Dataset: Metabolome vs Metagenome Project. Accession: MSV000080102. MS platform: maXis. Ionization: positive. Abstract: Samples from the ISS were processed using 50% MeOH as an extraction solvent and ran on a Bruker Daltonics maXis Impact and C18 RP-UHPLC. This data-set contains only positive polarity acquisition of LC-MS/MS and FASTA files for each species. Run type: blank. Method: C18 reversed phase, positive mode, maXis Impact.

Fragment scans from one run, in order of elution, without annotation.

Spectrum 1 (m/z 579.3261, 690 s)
579.3268(999)
373.2199(195)
275.0188(114)
278.9956(111)
328.2177(111)
443.2288(111)
340.1792(109)
310.9540(108)
169.9764(95)
337.0188(92)

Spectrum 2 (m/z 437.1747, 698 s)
437.1689(999)
255.0470(186)
435.3059(186)
162.9891(160)
104.9842(138)
327.2085(117)
231.0561(111)
118.9663(100)
164.0373(99)
231.0802(95)

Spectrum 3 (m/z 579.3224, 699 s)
579.3254(999)
374.2136(132)
181.9466(110)
443.0884(104)
158.9541(99)
512.3165(96)
351.2267(92)
373.2075(91)
576.3074(91)
283.1016(87)

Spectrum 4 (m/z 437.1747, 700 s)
437.1724(999)
435.1991(153)
371.1373(146)
327.2031(141)
435.3109(141)
276.0809(114)
162.9937(112)
299.1631(109)
300.9502(107)
351.2288(105)

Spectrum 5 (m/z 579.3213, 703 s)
579.3224(999)
327.2064(299)
373.2155(225)
577.3681(204)
255.0418(158)
373.1549(158)
227.9569(153)
299.1703(151)
315.1251(151)
374.2169(151)

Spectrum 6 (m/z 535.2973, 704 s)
535.2964(999)
254.2355(126)
162.9924(116)
419.0968(108)
493.2687(104)
272.1215(102)
315.1386(98)
255.0301(94)
165.0057(92)
329.1850(92)

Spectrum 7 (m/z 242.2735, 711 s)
142.1524(999)
242.2728(462)
100.1062(224)
128.1390(218)
186.2109(208)
143.1548(158)
187.2161(143)
106.9464(92)
169.0832(90)
130.1505(89)

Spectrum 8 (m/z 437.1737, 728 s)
437.1731(999)
435.3034(145)
327.2095(134)
303.1072(131)
174.9782(99)
235.0207(97)
161.0868(95)
242.2736(93)
203.0197(92)
369.1412(89)

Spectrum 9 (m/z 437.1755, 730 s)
437.1722(999)
162.9909(469)
327.2106(266)
325.1978(257)
256.0467(207)
98.0925(183)
301.1407(183)
157.0782(151)
236.0172(149)
129.0681(147)

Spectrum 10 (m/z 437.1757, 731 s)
437.1779(999)
327.2079(245)
255.0507(165)
198.9799(149)
303.1078(132)
324.7553(120)
435.3095(107)
435.2186(104)
76.0999(103)
151.0680(103)

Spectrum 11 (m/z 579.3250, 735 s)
579.3234(999)
373.2190(234)
443.1770(133)
255.0616(119)
327.2142(119)
325.0520(110)
236.9588(108)
315.1512(101)
413.2875(97)
155.0246(96)

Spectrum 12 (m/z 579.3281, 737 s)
579.3254(999)
255.0454(150)
209.9129(127)
373.2140(122)
163.1525(117)
327.2114(112)
97.1339(109)
95.0818(106)
328.9411(104)
189.9182(97)

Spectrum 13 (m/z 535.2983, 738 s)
535.3038(999)
162.9877(113)
504.1339(106)
161.9944(101)
193.0006(101)
184.9787(100)
300.9534(100)
140.0398(98)
230.0423(97)
137.0514(94)

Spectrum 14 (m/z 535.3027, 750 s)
535.3032(999)
289.0340(144)
304.1267(123)
262.1239(121)
343.2107(121)
338.1751(117)
280.9665(110)
273.0776(108)
533.3644(108)
335.1732(107)

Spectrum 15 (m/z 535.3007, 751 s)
535.3036(999)
162.9903(201)
239.0387(174)
134.0872(144)
90.9754(114)
423.1183(109)
256.2565(105)
196.9774(104)
467.3530(104)
344.2335(102)

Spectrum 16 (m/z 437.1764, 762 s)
437.1747(999)
435.3048(198)
198.1261(151)
306.3079(145)
237.0639(143)
321.1194(141)
267.1013(137)
327.2650(137)
113.0390(129)
200.0305(129)

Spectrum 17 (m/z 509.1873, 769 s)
327.2156(999)
373.2198(242)
328.2075(238)
371.1979(238)
256.2555(229)
343.2200(183)
90.9741(177)
416.9562(161)
106.0819(150)
303.0265(148)

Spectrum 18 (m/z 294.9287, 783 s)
115.9596(999)
117.9560(646)
229.9496(332)
135.9651(255)
90.9719(217)
158.9578(162)
247.9666(141)
93.0159(130)
231.1306(120)
133.9680(116)

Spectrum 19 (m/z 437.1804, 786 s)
437.1789(999)
327.2117(190)
162.9913(160)
233.0785(154)
435.3058(152)
235.0110(143)
110.9713(135)
278.2126(126)
435.1586(122)
266.0990(120)

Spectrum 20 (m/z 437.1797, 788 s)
437.1770(999)
303.1218(176)
435.3088(162)
72.9499(158)
301.2040(156)
109.0220(128)
116.9683(128)
270.3054(124)
293.1260(123)
135.1376(121)

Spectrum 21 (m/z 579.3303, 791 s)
579.3342(999)
158.9576(204)
199.0546(196)
373.2183(180)
327.2175(176)
90.9761(142)
440.1364(123)
442.3286(123)
279.0060(115)
285.0049(105)

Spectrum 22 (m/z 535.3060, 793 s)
535.3100(999)
533.3103(280)
533.1237(185)
532.3629(177)
157.0177(169)
162.9886(164)
362.2318(148)
123.0416(146)
87.9750(144)
493.8198(144)

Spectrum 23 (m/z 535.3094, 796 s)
535.3066(999)
170.0497(182)
96.0178(120)
213.0061(116)
179.8954(115)
401.2463(115)
173.0926(111)
211.0981(103)
345.1997(103)
441.1547(98)

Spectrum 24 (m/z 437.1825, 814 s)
437.1830(999)
370.2139(91)
435.2442(90)
235.0113(88)
162.9975(87)
418.1626(81)
217.0882(80)
167.1100(78)
193.0135(78)
396.1709(74)

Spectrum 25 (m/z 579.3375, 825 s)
579.3369(999)
158.9640(195)
327.2149(155)
384.1804(121)
232.9658(119)
233.0811(119)
241.0634(116)
322.6546(110)
343.2039(108)
255.0573(107)

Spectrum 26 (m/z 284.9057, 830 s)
115.9604(999)
210.8801(694)
228.8922(622)
240.8707(424)
192.8699(384)
126.9679(278)
117.9573(268)
116.9707(263)
233.8948(260)
193.8707(238)

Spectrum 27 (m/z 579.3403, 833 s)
579.3420(999)
327.2226(226)
373.2297(120)
89.0028(105)
131.0072(93)
576.8488(93)
493.2345(88)
289.1345(84)
401.1707(83)
135.0771(81)

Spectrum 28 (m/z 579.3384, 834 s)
579.3401(999)
327.2224(208)
374.2334(144)
577.3631(128)
238.9762(126)
271.0909(126)
577.4253(124)
198.9899(118)
283.0521(118)
328.2252(116)
